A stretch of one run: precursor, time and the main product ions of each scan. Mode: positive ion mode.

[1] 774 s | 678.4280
m/z (Th)|Abund
117.090|366
127.089|210
131.068|238
175.132|256
226.166|238
231.155|192
358.851|192
403.967|201
437.284|430
537.491|585
565.352|229
591.354|201
618.313|512
678.434|10000

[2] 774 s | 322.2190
m/z (Th)|Abund
219.904|3428
233.164|3571
235.220|6283
236.140|4140
248.994|4286
250.117|3856
265.008|8757
265.025|7240
265.038|8402
266.035|10000
281.050|9677
281.059|3715
282.058|6570
322.215|8531

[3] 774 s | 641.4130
m/z (Th)|Abund
100.090|5453
201.153|4363
244.148|3635
262.159|4907
378.077|9270
455.192|4363
458.297|3998
470.363|3635
498.329|4363
531.449|5634
534.080|3635
535.210|4907
600.423|10000
600.443|4417

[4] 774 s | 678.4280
m/z (Th)|Abund
157.124|6851
175.131|4442
211.092|4814
233.169|4257
262.188|4442
278.241|6294
339.251|4257
431.130|4628
503.165|5182
506.349|4628
575.400|6294
594.469|6108
633.346|4628
659.409|10000

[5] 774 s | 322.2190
m/z (Th)|Abund
143.085|1711
181.063|1486
208.124|1801
223.134|1216
223.150|1081
236.151|946
249.997|1441
250.968|1261
263.162|2296
265.020|2558
265.032|2432
281.052|10000
282.049|4467
282.066|3371

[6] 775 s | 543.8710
m/z (Th)|Abund
89.064|3380
218.136|3238
225.114|3098
289.148|3380
309.107|3520
357.192|3662
357.212|2956
388.253|4223
441.320|3380
459.315|4083
463.197|3520
472.224|10000
489.183|3238
522.046|4223

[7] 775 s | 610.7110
m/z (Th)|Abund
218.071|5193
281.061|6345
410.478|5000
416.091|4807
424.211|4807
439.197|6538
481.248|4807
491.379|4426
498.396|4614
509.185|5771
529.394|10000
554.399|5771
575.452|4614
589.648|5193

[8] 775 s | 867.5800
m/z (Th)|Abund
217.176|452
248.072|582
292.201|485
313.041|485
383.081|1373
565.168|388
567.395|339
578.412|1583
583.253|759
689.412|775
728.028|420
822.531|485
840.588|339
867.576|10000

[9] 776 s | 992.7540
m/z (Th)|Abund
89.067|641
177.107|497
265.173|1853
309.198|451
309.209|956
470.308|570
549.306|392
684.007|1248
783.336|713
893.617|517
953.027|499
975.708|1407
976.713|1158
992.743|10000

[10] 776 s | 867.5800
m/z (Th)|Abund
137.106|7238
277.222|7238
284.178|9308
337.180|8273
421.291|6894
468.858|8617
511.276|6202
550.697|10000
616.430|6551
632.402|8960
783.307|6551
787.491|6202
793.572|9647
822.564|6894

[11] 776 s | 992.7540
m/z (Th)|Abund
133.082|919
139.144|426
341.338|448
542.308|672
561.093|672
620.322|493
663.595|896
846.094|448
875.555|605
954.107|806
976.703|1097
976.756|470
984.066|537
992.748|10000

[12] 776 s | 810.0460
m/z (Th)|Abund
108.088|600
131.076|1154
145.103|577
152.085|669
196.924|807
231.148|1361
564.038|946
629.141|623
716.011|969
725.508|646
766.139|1499
775.620|623
803.084|854
810.044|10000

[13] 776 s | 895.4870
m/z (Th)|Abund
493.759|287
588.235|287
621.617|254
623.366|232
625.831|320
635.094|718
653.392|309
657.817|276
765.513|232
804.939|254
814.907|276
830.243|265
877.867|232
895.478|10000

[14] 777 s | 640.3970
m/z (Th)|Abund
87.041|2589
136.117|3412
308.058|3294
328.149|10000
328.329|3412
359.220|3412
474.235|4706
510.331|2589
572.346|2941
572.467|2941
599.263|2707
623.452|2823
631.869|2707
632.898|3883

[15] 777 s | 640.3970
m/z (Th)|Abund
161.013|1056
188.868|887
189.091|1604
193.119|1224
205.124|887
283.262|1013
351.407|1267
421.293|1394
441.182|1013
447.292|929
561.365|1013
580.376|1224
599.268|1394
640.396|10000

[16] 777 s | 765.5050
m/z (Th)|Abund
328.049|6471
423.218|5589
448.316|10000
500.371|5882
548.355|7057
556.731|7057
577.457|7943
623.278|7057
664.442|7057
722.448|5882
723.142|10000
747.512|8529
749.434|6178
751.795|7057

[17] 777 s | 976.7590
m/z (Th)|Abund
161.114|3031
265.933|3183
271.256|3183
297.313|3183
426.794|4242
495.169|4699
688.452|5758
691.392|3031
735.560|4394
767.021|3637
774.710|3031
891.344|4394
895.012|5304
909.665|10000

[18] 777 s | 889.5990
m/z (Th)|Abund
237.149|754
266.171|1713
293.195|822
428.234|754
471.371|719
529.336|754
566.170|1370
629.102|788
679.451|959
727.453|1199
763.487|959
789.607|891
846.677|1062
889.596|10000

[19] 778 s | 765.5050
m/z (Th)|Abund
279.164|159
283.268|113
291.232|81
297.190|78
322.240|88
412.925|102
454.163|74
465.380|74
559.177|74
569.868|74
573.508|95
707.471|95
743.963|74
765.514|10000

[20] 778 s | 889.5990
m/z (Th)|Abund
284.166|7998
369.239|6250
389.255|7002
429.276|6001
453.323|10000
483.357|5000
495.344|7749
528.288|6001
564.393|7002
601.062|6250
628.347|7749
650.448|7500
702.568|6499
821.614|4751

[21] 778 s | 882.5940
m/z (Th)|Abund
115.075|234
159.134|243
189.114|225
418.681|431
423.215|187
580.541|178
593.304|178
704.532|234
705.351|187
797.450|234
842.952|197
848.561|197
873.544|187
882.587|10000

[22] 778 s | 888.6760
m/z (Th)|Abund
157.100|10000
159.141|4002
221.126|4667
236.186|9000
243.160|6000
310.314|3502
319.236|4500
385.361|3669
430.688|3669
625.746|4667
635.392|4002
733.761|6337
814.489|4333
836.167|4002

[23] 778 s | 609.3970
m/z (Th)|Abund
203.078|9732
215.037|8923
221.095|7570
267.235|6218
375.232|7028
387.202|8923
393.227|6490
406.190|5947
475.231|6490
495.320|6218
569.484|10000
573.447|6490
575.427|7838
607.411|8923

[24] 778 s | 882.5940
m/z (Th)|Abund
310.681|261
498.305|285
499.009|237
550.676|308
640.977|427
676.593|225
716.333|486
717.874|273
748.604|273
760.296|213
817.045|213
847.717|261
878.278|546
882.596|10000

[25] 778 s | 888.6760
m/z (Th)|Abund
169.122|1739
316.997|1913
572.548|1826
679.456|2434
685.490|2347
688.919|5216
753.471|2347
795.057|2957
805.489|2260
821.620|7500
843.638|10000
844.657|1826
871.529|2347
872.477|3131

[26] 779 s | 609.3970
m/z (Th)|Abund
154.125|3083
245.041|3501
254.226|4834
281.054|1750
291.157|2749
355.067|3916
401.345|2250
466.286|3000
487.208|2084
502.660|1750
537.356|3000
544.736|10000
569.401|2583
582.883|2084

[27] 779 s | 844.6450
m/z (Th)|Abund
112.116|4001
155.148|3573
246.071|3287
254.180|3287
341.356|10000
377.234|3287
385.378|4143
396.387|4143
744.005|4287
760.491|5857
785.385|3715
799.620|8287
804.932|3429
837.315|3429

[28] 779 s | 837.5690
m/z (Th)|Abund
101.062|286
147.091|371
168.120|329
285.040|657
355.073|557
357.077|286
359.220|300
399.093|429
627.444|300
769.486|343
780.038|800
781.436|286
820.496|429
837.562|10000

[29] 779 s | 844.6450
m/z (Th)|Abund
158.131|4500
169.194|3835
177.107|7338
234.158|10000
397.242|3835
416.175|3502
535.286|8504
536.455|4002
539.244|6171
623.327|3835
681.444|4002
816.496|5500
827.209|3502
835.960|4002

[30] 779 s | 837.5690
m/z (Th)|Abund
226.990|4364
233.146|4727
255.167|4364
298.756|4727
447.292|10000
492.096|5999
502.306|5999
548.904|4001
585.288|8001
589.472|4180
621.729|4907
628.428|5273
712.135|6362
770.321|6179

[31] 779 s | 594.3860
m/z (Th)|Abund
67.053|2543
103.073|3390
148.092|2157
196.874|4778
246.159|3082
277.182|2775
299.692|2080
459.267|2698
491.323|2543
533.243|2312
553.400|3544
554.363|3390
563.357|2928
594.392|10000

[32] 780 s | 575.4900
m/z (Th)|Abund
95.083|7545
147.116|4385
234.093|5789
277.223|3860
309.202|3860
309.260|4211
343.267|10000
449.214|4385
457.320|4211
490.218|4736
492.341|6492
495.217|4562
504.567|4562
506.257|4736

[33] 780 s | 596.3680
m/z (Th)|Abund
155.071|3089
161.124|3530
165.102|3384
211.158|3677
215.137|5148
252.197|3236
266.103|2941
282.290|8092
283.260|2941
333.169|3384
387.238|3384
509.441|3970
539.421|4266
551.506|10000

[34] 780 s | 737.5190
m/z (Th)|Abund
147.109|4602
175.131|5239
176.135|3809
203.191|10000
383.277|3175
510.353|3333
532.962|3492
584.135|3175
590.364|3492
611.919|3968
666.408|3175
685.574|9841
695.474|7143
710.387|3651

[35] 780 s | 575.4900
m/z (Th)|Abund
59.046|4201
175.159|6602
221.155|4801
248.144|10000
265.264|4801
329.047|4000
423.228|6399
425.211|3800
434.247|6399
446.183|3800
491.360|5199
494.976|6002
558.406|4201
563.289|5401

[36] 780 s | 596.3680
m/z (Th)|Abund
189.082|3683
280.260|4561
283.260|4033
301.094|3508
308.879|5613
322.342|4210
382.182|4210
385.233|5785
428.242|8945
551.516|10000
551.549|4033
578.396|3859
578.414|5088
578.529|4210

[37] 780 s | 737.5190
m/z (Th)|Abund
99.080|4001
117.089|3334
164.001|4335
231.100|6501
233.188|10000
390.299|3334
508.129|3834
508.200|4168
563.358|3668
624.901|5167
689.445|6334
710.382|7691
720.581|3501
729.570|5836

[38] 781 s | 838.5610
m/z (Th)|Abund
213.130|7630
215.139|6839
271.170|7891
322.214|7891
466.381|5000
505.354|5261
528.453|7104
538.506|5000
549.238|6578
555.170|6839
580.439|6313
582.559|5526
776.068|10000
793.439|8157

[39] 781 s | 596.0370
m/z (Th)|Abund
142.189|4036
240.204|8250
313.285|7194
317.212|4914
333.260|5789
452.552|3861
455.167|3861
470.371|8600
497.405|5264
537.340|6667
551.513|8250
552.520|10000
579.485|4739
594.108|3861

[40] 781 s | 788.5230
m/z (Th)|Abund
87.066|5319
131.068|7020
241.201|7232
367.262|5106
477.358|5319
489.360|6169
583.383|6382
602.446|6594
634.922|5319
635.426|5319
663.753|10000
679.625|5744
731.327|7661
778.725|5106

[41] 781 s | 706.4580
m/z (Th)|Abund
83.082|1379
175.136|1379
197.130|1327
323.395|1220
363.175|1168
379.196|1963
403.238|1433
501.105|1644
565.509|2229
566.548|1592
573.293|1379
580.433|1327
628.522|1698
706.462|10000

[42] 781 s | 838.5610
m/z (Th)|Abund
101.093|335
145.107|377
255.193|321
264.057|461
342.020|321
349.253|377
428.191|349
679.077|447
693.482|489
741.054|419
753.563|712
779.685|558
822.602|377
838.557|10000

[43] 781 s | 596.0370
m/z (Th)|Abund
133.083|3825
259.087|2941
282.346|6474
317.185|3090
318.214|2941
355.262|3678
371.246|3678
386.078|3971
423.414|3090
552.513|3678
555.309|3678
555.463|10000
576.820|2794
579.009|2794

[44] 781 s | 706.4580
m/z (Th)|Abund
179.118|833
213.115|982
324.145|774
527.280|804
537.201|1042
539.220|1428
549.342|714
615.433|1042
653.094|1428
655.931|1101
663.463|893
680.393|774
689.122|833
706.467|10000

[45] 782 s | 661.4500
m/z (Th)|Abund
197.044|6588
250.122|6831
341.284|8052
434.970|5123
446.323|6101
447.303|5854
461.287|4880
487.332|6831
504.385|6101
569.548|7078
603.551|6101
615.395|5854
621.434|10000
645.373|4880

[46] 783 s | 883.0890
m/z (Th)|Abund
109.032|464
179.132|415
192.182|1078
227.205|365
293.221|464
359.211|497
521.330|415
539.120|415
565.440|332
705.444|431
712.464|547
790.510|365
823.651|431
883.092|10000

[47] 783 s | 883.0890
m/z (Th)|Abund
222.049|334
251.184|367
292.836|351
402.284|868
540.359|367
558.315|601
590.323|668
614.557|417
657.612|351
776.561|468
831.551|384
837.436|501
837.596|351
883.087|10000

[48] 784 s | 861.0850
m/z (Th)|Abund
99.889|459
103.079|270
180.106|311
356.070|311
369.209|405
419.011|257
453.312|284
467.213|324
491.320|338
525.341|284
686.482|324
705.491|365
760.084|257
861.078|10000

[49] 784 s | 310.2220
m/z (Th)|Abund
109.104|5401
111.110|3601
112.047|6003
116.106|4801
125.064|3601
129.072|8203
136.060|4400
183.115|4201
243.123|4000
266.099|10000
266.188|4000
267.104|3800
294.141|4201
310.218|5202

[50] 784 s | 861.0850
m/z (Th)|Abund
115.077|255
219.187|340
298.725|179
341.798|217
437.251|217
605.345|264
677.996|208
693.523|349
694.340|236
733.116|189
787.563|189
825.866|179
854.811|236
861.074|10000

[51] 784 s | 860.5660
m/z (Th)|Abund
109.018|194
442.302|204
576.525|235
590.820|204
614.395|338
623.037|317
706.724|194
764.505|450
777.576|327
779.571|256
796.027|225
817.026|245
819.462|215
860.570|10000

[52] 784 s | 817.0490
m/z (Th)|Abund
115.083|386
174.121|458
201.131|243
252.200|270
281.047|414
326.724|216
341.269|611
356.079|261
423.015|270
469.370|378
483.349|225
650.349|234
681.491|422
817.049|10000

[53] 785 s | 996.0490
m/z (Th)|Abund
131.105|4284
254.137|6428
492.324|4764
549.880|4764
563.372|4764
591.266|6428
594.013|4284
609.590|4764
675.625|5000
737.472|4524
778.472|5240
832.385|5716
944.667|10000
969.967|4764

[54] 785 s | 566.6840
m/z (Th)|Abund
108.086|2012
173.128|3686
252.243|3686
282.052|2346
312.232|7932
334.175|2123
349.244|5252
362.379|3799
384.110|2235
436.354|2123
463.373|2235
525.336|2793
549.423|3464
566.688|10000

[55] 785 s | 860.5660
m/z (Th)|Abund
264.170|392
369.237|229
374.237|294
506.335|229
532.282|294
559.325|229
597.388|250
619.450|294
650.911|392
659.427|272
764.314|784
803.388|229
817.673|294
860.570|10000

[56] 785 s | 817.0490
m/z (Th)|Abund
145.102|271
186.126|331
233.182|460
270.195|441
273.110|421
299.211|281
348.213|261
356.086|491
428.247|261
463.423|281
468.099|271
498.290|251
705.505|491
817.049|10000

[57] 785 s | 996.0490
m/z (Th)|Abund
261.156|319
330.211|303
550.421|287
623.056|1132
645.354|749
715.365|382
824.055|319
879.063|287
959.621|382
963.190|1116
988.164|414
996.037|10000

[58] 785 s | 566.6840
m/z (Th)|Abund
89.056|3492
227.113|4127
229.171|10000
231.097|4285
232.079|7616
237.149|6186
247.066|3808
250.192|3966
294.273|4285
334.206|3174
383.316|2858
413.267|4443
507.131|3808
528.397|4127

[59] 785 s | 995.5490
m/z (Th)|Abund
117.084|656
185.118|1050
323.279|656
357.141|591
639.750|656
722.589|820
853.417|820
911.481|853
961.885|623
962.615|623
995.540|10000

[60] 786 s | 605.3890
m/z (Th)|Abund
282.980|2934
323.267|2801
326.219|2934
328.211|5069
345.211|6816
345.224|6003
361.244|9868
369.261|2801
418.357|3067
437.244|10000
511.427|3067
529.317|4803
565.391|4266
587.491|3067

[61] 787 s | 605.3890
m/z (Th)|Abund
83.093|1000
235.176|1042
249.122|1542
255.176|875
271.157|1375
314.148|1000
345.220|10000
346.225|1250
526.529|1750
553.511|1708
557.340|958
570.481|1250
580.701|1000
595.405|1125

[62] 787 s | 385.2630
m/z (Th)|Abund
109.074|9535
111.073|5118
115.054|10000
127.073|5350
131.068|6976
134.095|8606
167.066|6279
187.164|7906
189.119|5582
189.142|9071
209.070|6512
273.221|6279
368.227|5582
379.927|5815

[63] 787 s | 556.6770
m/z (Th)|Abund
105.072|1766
133.089|5962
133.096|2439
170.127|2102
217.883|1850
242.859|1766
279.100|1850
286.218|2018
337.255|2018
371.233|3196
389.809|1850
471.392|2607
508.142|4288
516.237|10000

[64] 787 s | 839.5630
m/z (Th)|Abund
181.145|451
367.277|273
429.373|273
453.315|314
558.055|328
655.373|287
782.556|519
787.423|273
794.497|506
798.385|287
801.463|765
804.440|342
818.204|273
839.563|10000

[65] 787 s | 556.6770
m/z (Th)|Abund
89.061|2884
175.081|3749
177.110|3942
196.073|2212
245.067|2309
341.171|6347
353.147|2309
371.225|2019
381.166|2212
444.037|2404
494.993|2019
516.224|7589
516.246|10000
517.239|3463

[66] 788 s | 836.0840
m/z (Th)|Abund
87.048|3414
149.134|5732
223.098|8167
233.177|6584
282.047|4146
356.067|10000
357.069|5366
359.069|3170
359.753|4756
418.792|4024
431.237|3170
538.411|3414
623.809|3902
822.324|3658

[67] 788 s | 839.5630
m/z (Th)|Abund
134.090|710
225.167|2224
245.123|450
263.186|473
278.142|1017
369.328|828
450.296|568
507.098|591
538.021|1987
686.402|473
721.439|591
759.221|899
779.654|710
839.567|10000

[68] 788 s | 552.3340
m/z (Th)|Abund
123.120|3529
175.143|8969
249.051|4412
264.274|7354
273.091|3677
279.280|10000
288.900|3823
296.274|5881
299.314|5588
314.297|5588
408.985|6469
535.465|3823
535.523|4412
536.505|3677

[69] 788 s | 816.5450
m/z (Th)|Abund
117.089|159
231.163|192
281.068|179
297.715|133
357.077|219
421.333|152
518.468|133
599.372|166
614.482|133
665.408|159
699.983|133
774.046|252
797.807|139
816.547|10000

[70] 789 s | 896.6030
m/z (Th)|Abund
249.115|352
283.149|896
467.081|336
479.323|448
591.192|352
641.118|400
641.451|512
644.487|528
739.557|544
805.498|496
827.591|448
830.495|320
880.477|464
896.600|10000

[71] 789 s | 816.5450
m/z (Th)|Abund
99.086|313
312.938|587
411.276|287
441.227|313
489.048|287
529.779|378
558.362|339
573.494|430
724.545|443
731.315|313
733.563|378
773.435|352
799.779|534
816.539|10000

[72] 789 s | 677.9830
m/z (Th)|Abund
108.089|5897
117.100|10000
153.166|6921
195.134|5384
299.234|4872
417.287|4872
445.055|7434
537.043|6153
538.516|7177
604.473|5897

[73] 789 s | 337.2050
m/z (Th)|Abund
86.063|4681
95.084|5533
121.102|9572
135.121|5319
149.060|5743
183.120|9790
205.178|4257
207.139|10000
235.134|4895
237.104|4895
256.207|4895
263.129|5105
281.050|6381
281.268|5105

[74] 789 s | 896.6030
m/z (Th)|Abund
163.151|296
209.035|296
389.249|394
501.380|296
595.394|320
615.404|259
622.391|259
624.530|296
763.433|283
838.198|345
852.748|259
862.573|431
872.216|394
896.602|10000

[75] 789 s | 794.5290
m/z (Th)|Abund
111.115|90
117.003|158
211.167|90
277.217|162
385.221|95
394.328|95
476.487|99
501.133|117
589.521|239
654.527|113
732.526|99
734.530|86
777.481|104
794.531|10000

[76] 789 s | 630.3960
m/z (Th)|Abund
233.176|6900
282.984|9655
285.104|7245
307.283|6900
346.186|8964
435.293|7932
467.316|7586
477.299|7245
478.787|8277
557.438|7586
570.467|8277
574.827|9655
603.321|9309
614.469|10000

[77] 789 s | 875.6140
m/z (Th)|Abund
229.128|308
355.078|1221
429.086|271
483.248|247
492.232|284
563.392|407
571.708|432
630.259|308
711.574|247
826.041|247
831.578|321
836.497|432
840.497|296
875.609|10000

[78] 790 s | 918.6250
m/z (Th)|Abund
139.915|705
309.164|588
363.103|588
630.168|735
663.133|588
674.459|853
701.934|618
729.692|794
742.425|618
743.179|3471
773.008|588
808.509|765
877.934|647
918.630|10000

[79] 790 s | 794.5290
m/z (Th)|Abund
212.249|409
387.985|126
411.366|115
442.304|126
469.272|246
481.837|115
532.989|126
551.512|105
634.355|131
648.502|136
713.306|147
737.515|163
768.496|131
794.530|10000

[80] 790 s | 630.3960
m/z (Th)|Abund
112.088|3637
173.120|1818
176.120|2425
227.205|2021
334.204|1818
350.163|2425
422.014|3940
505.395|2525
538.368|2324
567.319|6972
595.550|2021
602.306|1818
613.519|2222
621.432|10000

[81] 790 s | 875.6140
m/z (Th)|Abund
103.072|454
133.093|473
227.209|718
261.166|832
300.204|643
355.079|737
469.334|378
470.253|378
490.315|1588
603.411|416
675.378|397
748.558|567
779.530|473
875.602|10000

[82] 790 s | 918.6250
m/z (Th)|Abund
175.134|420
295.116|359
604.531|359
605.397|439
699.469|500
712.451|460
728.668|399
814.160|380
833.461|460
836.963|479
869.949|460
890.605|500
891.071|399
918.622|10000

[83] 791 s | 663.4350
m/z (Th)|Abund
115.073|3107
230.152|2838
247.186|2972
279.213|5403
341.298|3377
347.191|3243
375.982|10000
386.173|3513
386.324|3513
506.300|3107
536.516|2972
622.312|3513
644.760|3783
652.479|2972

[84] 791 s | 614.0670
m/z (Th)|Abund
133.084|5415
222.138|4722
227.196|3333
265.159|9165
275.164|4583
290.921|3611
337.207|3889
372.230|5835
404.104|10000
517.398|3472
554.506|3472
591.393|5415
595.725|3611
597.333|7637

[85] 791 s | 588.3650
m/z (Th)|Abund
251.123|5000
276.129|6668
283.242|7221
305.206|5277
311.156|5000
393.328|10000
424.293|5000
445.277|5557
446.266|5000
447.690|7779
495.247|5834
545.422|5277

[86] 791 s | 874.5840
m/z (Th)|Abund
277.213|874
307.147|732
355.066|544
393.340|567
442.290|638
547.914|1583
577.129|780
603.539|544
665.381|1962
746.520|614
751.963|662
839.685|614
867.190|803
874.578|10000

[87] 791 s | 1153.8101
m/z (Th)|Abund
251.201|670
730.427|553
772.629|728
1052.259|582
1074.007|844
1096.576|640
1132.623|844
1153.816|10000

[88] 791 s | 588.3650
m/z (Th)|Abund
157.125|5455
221.110|5000
230.136|6364
235.131|4545
287.140|4770
309.330|5682
312.243|10000
333.166|5227
353.274|9313
381.204|8182
530.317|5909
542.214|7727
547.359|9773
551.371|4770

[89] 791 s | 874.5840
m/z (Th)|Abund
207.037|1314
281.052|1379
315.117|1314
355.076|1642
359.168|1379
404.306|2035
425.203|1248
561.299|1314
689.648|1576
724.991|1642
776.392|1314
849.441|1510
852.563|1445
874.572|10000

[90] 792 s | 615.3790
m/z (Th)|Abund
125.096|5832
133.087|4168
175.151|4793
231.106|7087
231.222|7709
282.276|5000
301.169|7501
359.062|5000
367.151|6459
486.373|10000
516.238|6459
529.371|4375
531.423|5832
575.329|9171

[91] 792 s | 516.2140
m/z (Th)|Abund
95.087|5466
148.931|10000
173.135|6406
179.061|4688
185.895|3906
289.187|3906
318.231|3906
350.213|3124
405.282|3436
434.253|6248
474.228|3124
476.226|3750
476.333|3280
487.844|3124

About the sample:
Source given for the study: cover crops
Study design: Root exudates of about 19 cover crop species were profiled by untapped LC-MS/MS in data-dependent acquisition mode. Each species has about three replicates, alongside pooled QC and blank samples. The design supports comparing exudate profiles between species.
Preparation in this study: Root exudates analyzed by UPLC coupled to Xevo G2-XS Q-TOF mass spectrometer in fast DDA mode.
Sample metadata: material: root exudate
Project: CoverCrop RootExudates LCMS/MS DDA
